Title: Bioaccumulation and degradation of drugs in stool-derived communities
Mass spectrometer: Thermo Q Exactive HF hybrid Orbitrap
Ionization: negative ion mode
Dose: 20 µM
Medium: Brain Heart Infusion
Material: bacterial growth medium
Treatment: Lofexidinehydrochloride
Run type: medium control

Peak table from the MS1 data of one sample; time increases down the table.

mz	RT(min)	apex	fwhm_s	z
287.004	1.27	6.7e5	7	1
177.040	1.27	6.7e5	15	-
61.987	1.27	5.8e5	6	-
341.191	1.27	4.3e5	16	-
311.044	1.27	2.3e5	8	-
444.181	1.27	1.8e5	11	-
259.055	1.27	1.5e5	4	-
138.019	1.27	1.5e5	32	-
379.041	1.28	5.5e5	7	1
182.045	1.28	5.2e5	9	-
421.118	1.28	3.0e5	10	-
224.988	1.28	2.9e5	4	-
276.120	1.28	2.5e5	4	-
198.038	1.28	2.2e5	5	-
113.008	1.28	2.0e5	6	-
321.071	1.28	1.8e5	7	-
405.178	1.28	1.7e5	3	-
430.174	1.28	1.6e5	3	-
454.084	1.28	1.5e5	10	-
280.104	1.28	1.5e5	7	-
346.124	1.28	1.3e5	7	-
227.043	1.29	2.6e5	3	-
450.188	1.29	1.8e5	6	-
215.067	1.29	1.5e5	12	-
89.043	1.29	1.3e5	5	-
338.136	1.30	2.1e5	4	-
261.109	1.30	1.6e5	5	-
100.933	1.30	9.5e5	4	-
197.093	1.30	2.9e5	14	-
204.791	1.30	1.8e5	10	-
163.006	1.30	1.6e5	6	-
275.981	1.30	1.4e5	6	-
314.172	1.31	6.8e5	19	-
380.146	1.31	5.1e5	5	1
394.098	1.31	5.0e5	9	-
358.162	1.31	3.4e5	5	-
423.116	1.31	3.0e5	10	-
227.163	1.31	2.4e5	7	-
331.655	1.31	1.8e5	8	-
452.087	1.31	1.6e5	7	-
229.976	1.31	1.6e5	6	-
301.012	1.31	1.4e5	5	-
304.001	1.31	1.3e5	3	-
339.056	1.31	1.3e5	7	-
396.096	1.32	4.8e5	8	-
329.014	1.32	4.5e5	6	-
297.028	1.32	2.8e5	7	-
307.030	1.32	2.6e5	9	-
208.786	1.32	1.3e5	11	-
296.687	1.32	4.8e5	6	-
335.110	1.32	2.3e5	3	-
204.051	1.33	5.5e5	7	-
250.739	1.33	4.2e5	9	-
252.737	1.33	2.9e5	9	-
248.741	1.33	2.2e5	5	-
196.061	1.33	1.9e5	7	-
373.607	1.33	1.7e5	4	-
298.684	1.33	1.6e5	6	-
329.658	1.33	1.5e5	5	-
287.705	1.33	1.4e5	7	-
345.719	1.33	1.3e5	5	-
115.920	1.34	1.1e6	17	-
171.041	1.34	7.0e5	5	-
283.978	1.34	6.9e5	6	-
294.689	1.34	5.3e5	6	-
331.012	1.34	4.8e5	6	1
206.789	1.34	2.9e5	10	-
295.030	1.34	2.8e5	7	-
289.012	1.34	2.1e5	12	-
182.824	1.34	2.1e5	5	-
259.094	1.34	1.7e5	11	-
285.708	1.34	1.6e5	8	-
283.996	1.34	1.5e5	5	-
239.140	1.34	1.5e5	8	-
341.135	1.34	1.3e5	6	-
250.057	1.34	4.3e5	8	-
375.605	1.34	2.0e5	7	-
222.765	1.34	1.8e5	10	-
292.691	1.34	1.8e5	8	-
228.971	1.34	1.5e5	5	-
341.016	1.34	1.5e5	8	-
257.024	1.34	1.3e5	11	-
287.013	1.34	1.3e5	7	-
108.045	1.34	1.3e5	12	-
285.976	1.35	6.6e5	6	-
156.102	1.35	3.1e5	4	-
240.028	1.35	2.7e5	8	-
505.167	1.35	1.9e5	8	-
507.165	1.35	1.7e5	6	-
239.004	1.36	6.7e5	4	-
356.146	1.36	3.0e5	4	-
307.012	1.36	2.8e5	3	-
251.023	1.36	2.5e5	11	-
343.014	1.36	1.5e5	5	-
214.974	1.36	1.4e5	4	-
281.998	1.36	1.4e5	6	-
477.199	1.37	4.2e5	10	-
259.102	1.37	3.1e5	12	-
432.163	1.37	2.5e5	7	-
337.004	1.37	1.6e5	3	-
270.017	1.37	1.3e5	5	-
243.099	1.37	1.2e6	9	1
133.020	1.37	7.5e5	3	-
241.002	1.37	6.5e5	4	-
133.056	1.37	4.3e5	3	-
181.098	1.37	3.7e5	5	-
202.018	1.37	3.6e5	9	-
305.014	1.37	3.5e5	3	-
142.050	1.37	2.9e5	14	-
273.071	1.37	2.7e5	6	-
489.200	1.37	2.6e5	6	-
254.096	1.37	2.2e5	7	-
165.066	1.37	1.9e5	7	-
361.162	1.37	1.9e5	9	-
116.920	1.37	1.7e5	22	-
339.002	1.37	1.3e5	3	-
100.933	1.38	1.0e6	14	-
219.077	1.38	8.4e5	8	1
82.953	1.38	7.5e5	6	-
293.136	1.38	5.5e5	5	-
475.183	1.38	5.3e5	5	1
267.109	1.38	5.2e5	7	-
385.173	1.38	4.3e5	4	-
199.108	1.38	4.1e5	11	-
247.044	1.38	3.2e5	13	-
293.076	1.38	2.8e5	5	-
71.013	1.38	2.5e5	11	-
292.013	1.38	1.5e5	4	-
158.050	1.38	1.4e5	14	-
283.103	1.38	1.3e5	5	-
451.184	1.39	1.1e6	4	1
453.200	1.39	7.4e5	5	1
387.189	1.39	3.2e5	6	-
359.146	1.39	3.0e5	5	-
430.147	1.39	2.8e5	5	-
316.152	1.39	2.7e5	5	-
227.166	1.39	2.7e5	6	-
269.114	1.39	2.5e5	42	-
227.043	1.39	2.5e5	6	-
383.146	1.39	2.3e5	6	-
478.202	1.39	1.5e5	7	-
466.147	1.39	1.3e5	5	-
409.173	1.39	1.3e5	5	-
425.241	1.39	1.0e6	9	-
487.184	1.39	3.5e5	4	-
285.065	1.39	3.0e5	9	-
511.183	1.39	2.2e5	5	-
421.173	1.39	1.8e5	4	-
227.169	1.39	1.7e5	4	-
287.994	1.39	1.6e5	9	-
157.061	1.39	1.6e5	10	-
263.062	1.39	1.4e5	5	-
87.008	1.40	1.4e6	3	-
325.013	1.40	3.5e5	5	-
338.110	1.40	2.9e5	7	-
256.838	1.40	2.1e5	15	-
382.162	1.41	7.3e5	5	1
159.046	1.41	5.4e5	13	-
114.019	1.41	4.0e5	8	-
436.184	1.41	3.2e5	5	-
361.126	1.41	1.9e5	5	-
156.073	1.41	1.7e5	5	-
358.199	1.41	1.4e5	10	-
427.184	1.41	1.3e5	4	-
411.225	1.42	6.8e5	9	-
270.099	1.42	3.5e5	5	-
167.001	1.42	3.4e5	8	-
406.162	1.42	2.8e5	6	-
140.985	1.42	2.6e5	27	-
182.057	1.42	2.4e5	7	-
384.178	1.42	2.4e5	5	-
426.244	1.42	2.1e5	9	-
226.085	1.42	2.1e5	5	-
248.078	1.42	1.7e5	8	-
336.130	1.42	1.7e5	5	-
306.120	1.42	1.5e5	15	-
451.257	1.42	1.5e5	12	-
418.162	1.42	1.3e5	6	-
314.115	1.42	1.1e6	6	1
262.039	1.43	3.0e5	8	-
225.146	1.43	1.9e5	5	-
395.146	1.43	1.6e5	8	-
264.074	1.43	1.5e5	8	-
438.200	1.43	1.5e5	5	-
391.136	1.43	1.5e5	6	-
144.923	1.44	6.8e5	27	-
201.088	1.44	5.5e5	8	-
222.974	1.44	4.9e5	13	-
367.162	1.44	3.4e5	5	-
313.141	1.44	3.3e5	6	-
216.051	1.44	2.6e5	8	-
303.083	1.44	2.6e5	7	-
213.088	1.44	2.3e5	10	-
199.061	1.44	2.2e5	17	-
96.008	1.44	2.2e5	7	-
412.229	1.44	1.6e5	7	-
255.099	1.44	1.4e5	11	-
133.022	1.44	1.1e6	7	1
133.056	1.44	2.8e5	3	-
290.125	1.44	2.8e5	7	-
388.188	1.44	2.5e5	9	-
257.078	1.44	2.0e5	8	-
232.975	1.44	1.8e5	15	-
133.042	1.44	1.8e5	11	-
270.060	1.44	1.7e5	6	-
126.066	1.44	1.6e5	7	-
301.997	1.44	1.4e5	5	-
133.076	1.45	7.6e5	4	-
332.021	1.45	2.2e5	10	-
274.130	1.45	1.7e5	11	-
305.023	1.45	1.6e5	19	-
215.973	1.46	2.4e5	12	-
246.065	1.46	2.0e5	7	-
410.160	1.46	1.4e5	6	-
263.071	1.46	1.1e6	17	-
203.082	1.46	2.3e5	8	-
339.123	1.46	1.9e5	4	-
168.102	1.46	1.3e5	10	-
216.087	1.47	1.5e6	5	1
246.088	1.47	4.8e5	6	1
125.046	1.48	1.0e6	6	-
182.996	1.48	5.6e5	11	-
198.077	1.48	1.6e5	15	-
201.038	1.48	1.5e5	5	-
133.023	1.49	6.5e5	5	-
248.033	1.49	5.4e5	5	-
346.115	1.49	5.4e5	5	1
258.062	1.49	4.4e5	5	-
369.130	1.49	3.7e5	4	-
250.030	1.49	2.0e5	5	-
218.026	1.49	1.6e5	7	-
311.169	1.49	1.5e5	12	-
454.183	1.49	5.8e5	6	-
326.049	1.49	4.5e5	4	-
310.120	1.49	4.2e5	8	1
333.083	1.49	2.4e5	8	-
398.193	1.49	1.9e5	6	-
300.073	1.49	1.9e5	5	-
183.041	1.50	1.6e5	6	-
316.107	1.51	3.9e5	7	-
152.035	1.51	2.5e5	6	-
455.187	1.51	1.5e5	5	-
68.995	1.52	1.2e6	32	-
196.072	1.52	6.6e5	6	-
248.023	1.52	4.3e5	7	-
176.082	1.52	3.1e5	8	-
235.926	1.52	2.0e5	16	-
200.056	1.53	4.0e5	6	-
270.066	1.53	3.4e5	7	-
223.020	1.53	2.4e5	28	-
305.216	1.53	1.4e5	8	-
232.939	1.53	1.4e5	8	-
133.059	1.54	1.9e5	8	-
179.034	1.54	1.8e5	12	-
296.042	1.54	1.5e5	6	-
245.045	1.54	2.0e5	7	-
430.220	1.54	1.7e5	7	-
362.092	1.54	1.6e5	5	-
181.061	1.54	1.3e5	9	-
424.176	1.55	8.2e5	6	1
376.181	1.55	3.4e5	6	-
214.108	1.55	3.3e5	11	-
277.184	1.55	2.4e5	7	-
264.088	1.55	2.4e5	4	-
159.007	1.55	2.0e5	13	-
342.027	1.55	1.7e5	6	-
87.023	1.55	1.3e5	11	-
224.104	1.56	2.6e5	7	-
500.225	1.56	2.5e5	6	-
291.200	1.56	2.1e5	8	-
270.110	1.56	1.4e5	6	-
329.097	1.56	1.4e5	5	-
189.033	1.56	9.8e5	6	1
241.047	1.56	3.4e5	4	-
184.043	1.56	3.2e5	6	-
431.161	1.56	1.4e5	6	-
128.071	1.57	4.6e5	7	-
321.109	1.57	3.5e5	6	1
181.017	1.57	2.5e5	11	-
348.076	1.57	1.8e5	4	-
155.046	1.57	1.7e5	7	-
172.061	1.58	1.4e6	8	1
215.103	1.58	8.1e5	9	-
177.022	1.58	8.0e5	10	-
302.092	1.58	5.3e5	3	-
241.191	1.58	5.2e5	5	1
470.160	1.58	2.9e5	6	-
252.948	1.58	2.4e5	23	-
457.231	1.58	2.1e5	9	-
357.079	1.58	1.4e5	14	-
261.059	1.58	1.4e5	3	-
187.022	1.58	2.5e5	5	-
261.079	1.58	2.4e5	6	-
383.144	1.58	2.4e5	5	-
147.026	1.58	2.2e5	4	-
189.040	1.58	1.8e5	9	-
207.008	1.58	1.3e5	8	-
393.134	1.59	7.4e5	5	-
239.077	1.59	7.4e5	3	-
101.024	1.59	7.2e5	5	-
236.056	1.59	6.1e5	8	-
414.188	1.59	4.0e5	6	-
233.028	1.59	3.4e5	4	-
127.000	1.59	2.7e5	12	-
246.067	1.59	2.6e5	3	-
292.104	1.59	2.1e5	5	-
80.964	1.59	1.8e5	8	-
151.006	1.60	1.6e6	6	1
247.063	1.60	1.0e6	4	1
188.056	1.60	7.3e5	13	-
129.019	1.60	6.8e5	8	-
218.960	1.60	6.2e5	6	-
191.001	1.60	3.2e5	8	-
263.104	1.60	2.0e5	6	-
292.997	1.60	1.5e5	4	-
621.326	1.60	1.3e5	9	-
362.149	1.61	5.1e5	6	-
478.186	1.61	3.2e5	4	-
294.120	1.61	1.3e5	6	-
254.089	1.61	7.2e5	4	-
440.166	1.61	4.0e5	12	-
389.168	1.61	3.4e5	5	-
175.061	1.61	3.1e5	6	-
279.093	1.61	3.0e5	8	-
196.992	1.61	2.8e5	7	-
410.134	1.61	2.4e5	5	-
174.022	1.61	1.9e5	5	-
347.146	1.61	1.8e5	5	-
461.087	1.61	1.6e5	4	-
372.160	1.62	5.0e5	5	1
446.215	1.62	3.1e5	5	-
394.137	1.62	1.6e5	4	-
364.146	1.62	1.4e5	8	-
68.995	1.63	1.1e6	7	-
160.061	1.63	1.1e6	7	-
325.081	1.63	8.2e5	6	-
82.953	1.63	7.2e5	21	-
285.055	1.63	5.4e5	5	-
222.063	1.63	3.2e5	4	-
327.078	1.63	2.8e5	4	-
358.162	1.63	2.1e5	5	-
403.172	1.63	1.8e5	10	-
779.293	1.63	1.7e5	4	-
460.230	1.63	1.6e5	13	-
402.188	1.63	1.6e5	5	-
363.029	1.63	1.5e5	8	-
139.006	1.63	1.5e5	8	-
197.129	1.63	1.3e6	6	1
277.096	1.63	9.1e5	8	-
60.280	1.63	7.2e5	6	-
469.230	1.63	6.9e5	5	1
60.279	1.63	6.9e5	5	-
242.116	1.63	5.9e5	6	-
376.174	1.63	5.6e5	3	-
268.105	1.63	4.3e5	5	-
107.035	1.63	3.6e5	4	-
505.229	1.63	3.6e5	5	-
170.023	1.63	3.2e5	5	-
614.287	1.63	2.8e5	4	-
133.611	1.63	2.1e5	3	-
134.484	1.63	2.0e5	4	-
419.150	1.63	1.9e5	5	-
242.175	1.63	1.6e5	4	-
140.035	1.64	4.8e5	7	-
180.052	1.64	4.4e5	5	-
341.044	1.64	3.7e5	5	-
374.172	1.64	3.2e5	5	-
313.131	1.64	2.5e5	5	-
616.299	1.64	1.9e5	4	-
281.025	1.64	1.9e5	3	-
120.811	1.64	1.8e5	4	-
240.071	1.64	1.5e5	4	-
167.056	1.65	4.7e5	4	-
387.050	1.65	4.2e5	4	-
197.042	1.65	3.3e5	5	-
527.182	1.65	2.0e5	5	-
339.096	1.65	1.7e5	5	-
120.814	1.65	1.5e5	5	-
536.309	1.65	1.3e5	3	-
111.019	1.65	1.2e6	2	-
309.107	1.65	3.3e5	5	-
237.007	1.65	2.9e5	5	-
395.077	1.65	2.0e5	3	-
247.056	1.65	1.9e5	5	-
192.023	1.65	1.6e5	10	-
172.020	1.65	1.4e5	5	-
96.969	1.65	1.4e5	7	-
220.098	1.66	4.1e5	6	-
373.089	1.66	2.1e5	3	-
328.027	1.66	1.9e5	3	-
285.019	1.66	1.8e5	4	-
224.005	1.66	1.6e5	8	-
253.980	1.66	1.6e5	3	-
450.188	1.66	1.5e5	4	-
460.121	1.66	1.4e5	3	-
68.995	1.67	1.1e6	14	-
570.242	1.67	2.8e5	4	-
141.018	1.67	2.7e5	3	-
534.294	1.67	2.2e5	7	-
121.299	1.67	1.7e5	3	-
